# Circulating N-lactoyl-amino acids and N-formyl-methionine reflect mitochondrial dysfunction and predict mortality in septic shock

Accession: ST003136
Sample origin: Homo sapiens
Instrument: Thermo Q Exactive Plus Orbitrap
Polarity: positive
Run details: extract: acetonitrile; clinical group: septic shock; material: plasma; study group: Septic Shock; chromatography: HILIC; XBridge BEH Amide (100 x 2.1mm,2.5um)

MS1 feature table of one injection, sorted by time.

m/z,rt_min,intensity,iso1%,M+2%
385.243,1.62,2.0e5,-,-
155.118,1.62,1.9e5,-,-
511.251,1.62,1.8e5,-,-
313.237,1.62,1.7e5,-,-
386.275,1.62,1.6e5,-,-
342.248,1.62,1.5e5,-,-
467.225,1.62,1.4e5,-,-
372.311,1.64,1.1e6,-,-
813.682,1.64,1.1e6,46,-
316.111,1.64,1.0e6,-,-
359.142,1.64,9.0e5,36,-
394.295,1.64,8.3e5,-,-
364.243,1.64,7.4e5,-,-
550.387,1.64,6.0e5,-,-
572.371,1.64,5.2e5,-,-
710.453,1.64,4.3e5,-,-
386.257,1.64,3.1e5,-,-
408.270,1.64,2.3e5,-,-
581.239,1.64,2.3e5,-,-
127.039,1.64,2.1e5,-,-
179.107,1.64,1.3e5,-,-
570.356,1.66,1.3e6,30,-
548.372,1.66,5.9e5,-,-
583.255,1.66,5.2e5,33,-
816.621,1.66,5.2e5,47,-
268.100,1.66,4.4e5,-,-
299.139,1.66,4.1e5,-,-
156.102,1.66,3.7e5,-,-
210.022,1.66,3.7e5,-,-
818.637,1.66,3.5e5,45,-
358.295,1.66,3.1e5,-,-
840.621,1.66,2.6e5,64,-
844.653,1.66,2.1e5,-,-
538.387,1.66,1.8e5,-,-
104.106,1.66,1.8e5,-,-
566.321,1.68,3.6e5,-,-
580.408,1.70,7.1e5,-,-
356.279,1.70,6.7e5,-,-
438.298,1.70,4.2e5,-,-
528.310,1.70,2.8e5,-,-
